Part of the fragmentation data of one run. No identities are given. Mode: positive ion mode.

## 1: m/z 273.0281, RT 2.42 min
# > 60 %
108.045
# 5–25 %
156.012,110.060,109.049,92.051
# ≤ 5 %
221.049,157.012

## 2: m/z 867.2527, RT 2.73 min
# > 60 %
285.021,156.011
# 25–60 %
287.017,249.112
# 5–25 %
767.313,605.223,587.720,555.990,550.841,549.161,430.117,376.140,313.163,288.020,286.026,249.083,195.101,108.046

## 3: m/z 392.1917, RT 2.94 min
# > 60 %
260.150
# 5–25 %
325.990,291.250,267.158,261.155,252.166,242.141,236.134,193.083,177.093,173.069,151.077,147.081,137.057,133.071,121.065,99.046,86.033

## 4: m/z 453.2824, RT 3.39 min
# > 60 %
453.283
# 25–60 %
451.265
# 5–25 %
450.261,435.267,435.223,392.190,391.205,384.108,357.687,357.134,269.108,241.068,231.076,211.157,201.114,197.089,167.069,121.047

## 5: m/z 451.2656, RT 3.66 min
# > 60 %
451.265
# 25–60 %
449.253,449.212
# 5–25 %
435.274,435.227,433.235,431.237,420.270,337.191,335.182,335.148,333.206,275.112,257.916,177.107,161.063,119.088,111.084

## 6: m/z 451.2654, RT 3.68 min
# > 60 %
451.263
# 5–25 %
449.248,449.217,435.270,433.256,393.222,353.191,335.184,309.167,280.933,279.124,265.143,251.156,247.134,237.105,166.126,123.080,119.085

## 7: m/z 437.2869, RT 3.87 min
# > 60 %
437.285
# 25–60 %
435.269,435.237
# 5–25 %
417.259,417.214,394.061,231.100,217.145,205.118,202.103,195.059,187.116,181.047,162.083,131.081,113.061,103.053,97.070

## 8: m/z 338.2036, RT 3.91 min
# > 60 %
319.189,249.144
# 25–60 %
333.105,320.191,265.140,235.095,217.155,191.067,182.062,174.100,169.094,162.101,143.092,142.990,135.084,125.101,113.097,109.072

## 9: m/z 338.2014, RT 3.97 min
# > 60 %
338.205
# 25–60 %
320.198,319.190,151.019,135.040,107.080
# 5–25 %
335.048,249.145,208.883,187.151,167.071,137.061,133.067

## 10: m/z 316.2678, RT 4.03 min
# > 60 %
212.201
# 5–25 %
213.204,155.143

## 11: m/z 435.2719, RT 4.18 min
# > 60 %
435.271
# 5–25 %
433.256,433.219,417.267,362.202,284.180,282.186,253.146,217.043,209.119,195.096,175.153,149.092,149.061,141.067,107.084,99.044,93.071

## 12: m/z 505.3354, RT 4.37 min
# > 60 %
505.333
# 5–25 %
503.295,453.238,446.245,422.686,387.048,351.228,274.149,251.132,227.125,209.123,191.150,181.125,151.113,149.097,135.119,107.089,95.050

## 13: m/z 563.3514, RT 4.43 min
# > 60 %
563.353
# 5–25 %
561.336,489.295,447.266,347.155,318.147,309.089,295.172,283.152,279.160,265.148,237.148,217.140,187.074,153.090,141.088,133.105,93.070

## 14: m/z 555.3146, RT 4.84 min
# > 60 %
555.309
# 25–60 %
395.196
# 5–25 %
553.306,552.363,441.197,396.208,381.215,332.204,305.215,233.120,228.136,227.126,209.116,183.100,145.106,125.097,109.028,95.051

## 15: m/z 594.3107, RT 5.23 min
# > 60 %
311.126
# 5–25 %
592.287,557.334,437.212,387.240,329.141,312.133,311.082,303.213,227.127,219.139,213.119,211.004,189.110,183.102,163.081,142.937,137.059

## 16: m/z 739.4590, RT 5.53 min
# > 60 %
739.458
# 25–60 %
737.431
# 5–25 %
737.488,737.396,721.659,683.353,551.305,493.237,353.224,291.190,268.264,247.176,227.129,191.147,157.100,140.059,123.051,99.081

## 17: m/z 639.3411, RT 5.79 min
# > 60 %
639.334
# 5–25 %
637.339,621.389,465.253,451.231,449.247,423.192,421.217,381.213,277.163,249.168,229.134,227.129,145.098,142.937,137.096,136.083,95.086

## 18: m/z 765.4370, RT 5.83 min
# > 60 %
765.439
# 5–25 %
763.428,762.421,578.338,577.333,505.356,455.203,438.208,437.214,379.186,351.214,228.129,227.130,184.074,159.118,151.115,139.073,125.096

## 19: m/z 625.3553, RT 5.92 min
# > 60 %
622.028
# 25–60 %
625.351,623.031
# 5–25 %
558.023,540.001,477.989,475.993,465.238,437.258,437.220,410.224,409.216,290.935,239.127,227.128,225.162,189.113,163.112

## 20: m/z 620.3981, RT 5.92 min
# > 60 %
540.005,477.986,189.112
# 25–60 %
558.017,443.266,416.277,415.268,387.237,369.229,245.137,227.126
# 5–25 %
541.008,397.224,287.953,273.176,267.941,171.102,125.095

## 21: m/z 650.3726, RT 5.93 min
# > 60 %
339.158
# 5–25 %
648.338,647.338,585.389,384.197,383.242,351.220,341.162,340.161,292.892,249.109,227.126,217.158,181.128,175.098,142.938,141.095,82.077

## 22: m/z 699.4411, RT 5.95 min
# > 60 %
699.443
# 5–25 %
697.426,697.382,606.422,605.424,567.326,461.299,369.223,342.161,303.211,228.124,227.123,181.124,163.109,151.109,143.105,142.934,133.091

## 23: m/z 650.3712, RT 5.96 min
# > 60 %
339.158
# 25–60 %
340.162,227.129
# 5–25 %
647.342,483.261,465.245,443.260,415.241,397.220,341.159,309.229,218.192,217.145,213.114,153.095,142.999,142.940,87.046

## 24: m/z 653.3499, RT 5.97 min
# > 60 %
653.349
# 25–60 %
339.155
# 5–25 %
651.383,605.397,466.255,465.243,438.214,437.216,357.171,340.158,239.124,227.124,212.096,207.135,189.113,171.098,142.938,125.093

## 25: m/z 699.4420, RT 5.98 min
# > 60 %
699.444
# 5–25 %
697.412,696.416,696.379,606.422,605.422,511.345,429.332,391.208,327.174,280.102,277.228,227.126,190.171,173.114,141.088,123.081,109.105

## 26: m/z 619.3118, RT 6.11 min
# > 60 %
619.308
# 25–60 %
540.010
# 5–25 %
558.016,499.361,477.990,475.993,415.963,413.974,393.976,193.123,171.106,109.101
# ≤ 5 %
617.444,353.912,318.174,209.145,203.130,163.084

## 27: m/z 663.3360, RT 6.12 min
# > 60 %
663.334
# 5–25 %
661.390,660.393,561.395,412.209,399.237,356.160,337.225,277.101,239.134,227.125,214.116,189.106,165.135,163.111,133.087,125.097,107.084

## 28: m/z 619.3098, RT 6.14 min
# > 60 %
619.310,540.002
# 25–60 %
477.988
# 5–25 %
617.380,558.011,475.999,455.992,447.280,415.965,413.973,393.967,332.926,313.273,263.165,195.177,175.098,163.112,153.093

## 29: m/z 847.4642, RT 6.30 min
# > 60 %
847.466
# 5–25 %
686.429,592.233,591.228,437.258,245.142,227.129
# ≤ 5 %
845.473,660.375,659.364,430.193,410.234,355.188,243.157,189.107,166.163,163.074,97.032

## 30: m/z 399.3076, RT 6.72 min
# > 60 %
399.306
# 5–25 %
296.296
# ≤ 5 %
396.000,361.099,310.310,298.305,297.301,296.895,287.126,190.955,167.116,159.115,154.931,151.115,129.017,109.100,98.110

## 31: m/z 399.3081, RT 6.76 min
# > 60 %
399.308
# 25–60 %
296.294
# 5–25 %
310.306,297.298
# ≤ 5 %
344.179,301.183,283.265,269.101,239.240,205.081,190.954,173.137,147.047,111.044,98.079,97.101

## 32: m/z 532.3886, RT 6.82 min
# > 60 %
532.391
# 5–25 %
529.341,389.135,321.240,319.221,311.295,296.305,233.151,230.150,213.063,173.118,159.121,156.073,149.097,145.107,143.049,126.096,125.096

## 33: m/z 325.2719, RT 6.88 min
# > 60 %
186.221
# 5–25 %
187.227,184.207

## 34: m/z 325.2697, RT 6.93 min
# > 60 %
186.222
# 5–25 %
187.226,184.207

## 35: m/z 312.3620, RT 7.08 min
# > 60 %
312.360
# 5–25 %
230.089,161.098,135.044,109.063
# ≤ 5 %
296.330,162.098,123.108,116.062

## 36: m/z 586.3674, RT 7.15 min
# > 60 %
311.295
# 25–60 %
317.174,312.297
# 5–25 %
583.889,583.395,543.348,507.285,441.244,421.236,377.216,371.245,309.282,215.129,177.117,153.091,151.110,133.088,109.103

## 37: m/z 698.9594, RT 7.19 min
# > 60 %
283.263
# 5–25 %
312.300,311.294,284.266,133.087
# ≤ 5 %
377.213,221.139,177.114

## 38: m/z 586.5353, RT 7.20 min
# > 60 %
304.261
# 25–60 %
305.265,177.113,133.085,89.060
# 5–25 %
583.352,567.443,411.360,371.227,328.212,311.293,303.121,285.278,283.265,241.253,239.147,227.128,117.086

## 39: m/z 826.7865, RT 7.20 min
# > 60 %
311.294
# 5–25 %
825.005,824.519,824.469,443.372,327.207,312.295,283.178,239.149,227.124,221.125,184.074,177.111,133.084,89.062
# ≤ 5 %
824.824,362.190,336.132

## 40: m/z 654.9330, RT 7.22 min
# > 60 %
283.263
# 5–25 %
311.293,284.266,133.086
# ≤ 5 %
285.271,177.112

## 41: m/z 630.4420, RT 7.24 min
# > 60 %
283.263
# 5–25 %
311.295,284.267,133.086,89.061

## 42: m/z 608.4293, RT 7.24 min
# > 60 %
283.263
# 5–25 %
284.267,133.086
# ≤ 5 %
177.112,89.061

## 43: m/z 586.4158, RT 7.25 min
# > 60 %
283.263
# 5–25 %
284.267,133.086

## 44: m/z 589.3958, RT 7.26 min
# > 60 %
283.263
# 5–25 %
284.266,133.086

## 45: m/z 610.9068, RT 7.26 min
# > 60 %
283.263
# 5–25 %
311.297,284.266,177.114,133.087
# ≤ 5 %
333.189,285.264

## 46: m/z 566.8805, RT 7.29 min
# > 60 %
283.262
# 5–25 %
284.267,133.087
# ≤ 5 %
377.216,285.268,89.060

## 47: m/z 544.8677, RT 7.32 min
# > 60 %
283.263
# 5–25 %
543.286,487.318,377.215,331.171,313.271,284.267,221.138,133.086,125.094,95.087,89.059
# ≤ 5 %
401.233,379.306,185.078,178.987,109.103,99.046

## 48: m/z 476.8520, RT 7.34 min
# > 60 %
283.263
# 5–25 %
284.266,251.048
# ≤ 5 %
333.187,307.112

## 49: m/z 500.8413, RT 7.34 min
# > 60 %
283.263
# 5–25 %
285.269,284.265,177.109,89.063
# ≤ 5 %
377.211,333.187,111.117

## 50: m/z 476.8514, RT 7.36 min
# > 60 %
283.261
# 25–60 %
284.264
# 5–25 %
363.163,307.110,285.270,252.050,251.043,177.114,97.105
# ≤ 5 %
375.175,289.174,197.080,157.087,149.073,135.079,133.085,95.094,93.070

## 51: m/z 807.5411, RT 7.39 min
# > 60 %
807.543
# 5–25 %
311.293,284.264,283.262,184.073
# ≤ 5 %
805.520,805.483,804.596,772.548,393.197,328.289,286.279,285.270,285.245,227.124,177.109,133.082,109.067

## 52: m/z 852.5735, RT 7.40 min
# > 60 %
311.295
# 25–60 %
850.944,849.551,284.265,283.261
# 5–25 %
850.573,850.502,850.274,807.418,641.034,395.269,299.163,281.223,227.130,202.103,199.093,173.116,167.070

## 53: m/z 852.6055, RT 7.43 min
# > 60 %
852.609
# 5–25 %
311.293
# ≤ 5 %
850.572,709.435,663.424,503.292,377.210,312.297,290.972,276.161,265.260,265.144,259.175,250.200,184.075,177.113,133.089,109.101

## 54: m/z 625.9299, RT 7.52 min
# > 60 %
177.110,133.086
# 25–60 %
623.033,427.304,377.214,311.298,221.137,166.092,89.062
# 5–25 %
623.415,567.290,507.274,499.359,419.222,289.158,208.107,168.109,117.092

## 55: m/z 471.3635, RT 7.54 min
# > 60 %
471.365
# 5–25 %
427.280,423.284,363.172,352.134,347.250,307.107,293.204,251.050,249.118,187.143,181.122,167.066,121.102,109.103,83.055

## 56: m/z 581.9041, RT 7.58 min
# > 60 %
133.086
# 25–60 %
463.250,421.242,377.215,333.190,301.211,177.114,89.062
# 5–25 %
579.410,569.307,441.313,331.185,289.168,283.266,239.152,221.141,132.074,117.089

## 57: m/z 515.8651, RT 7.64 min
# > 60 %
313.273,227.128,177.114,133.088
# 25–60 %
377.215,245.137,189.113,144.079,102.066,89.063
# 5–25 %
483.378,421.240,305.152,289.157,177.095,147.081,143.102,111.080

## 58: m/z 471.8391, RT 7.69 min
# > 60 %
133.085,109.101
# 25–60 %
443.311,437.237,419.221,333.188,319.234,313.319,289.165,238.149,221.133,177.114,171.119,149.134,137.133,124.078,111.080,93.063

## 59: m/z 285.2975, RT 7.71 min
# > 60 %
285.297,88.076
# 25–60 %
228.237,185.194,181.090,141.053,138.128,102.092,99.075,98.875,95.083
# 5–25 %
214.225,163.149,130.122,116.107,83.086

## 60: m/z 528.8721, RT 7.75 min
# > 60 %
485.338,481.257,349.180,339.288,189.110,177.112,133.085,125.096
# 25–60 %
525.289,393.209,305.154,228.116,171.105,121.042,117.092,109.101,107.088,89.060

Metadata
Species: Homo sapiens
MS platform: maXis
Sample: treatment: immunosuppressant therapy after organ transplant; material: hand skin swab; method: reverse phase C18, ESI positive, maXis Impact HD; side: Right; time: clinic visit; clinical group: transplant recipients, chronic illness; extract: methanol 100%
Title: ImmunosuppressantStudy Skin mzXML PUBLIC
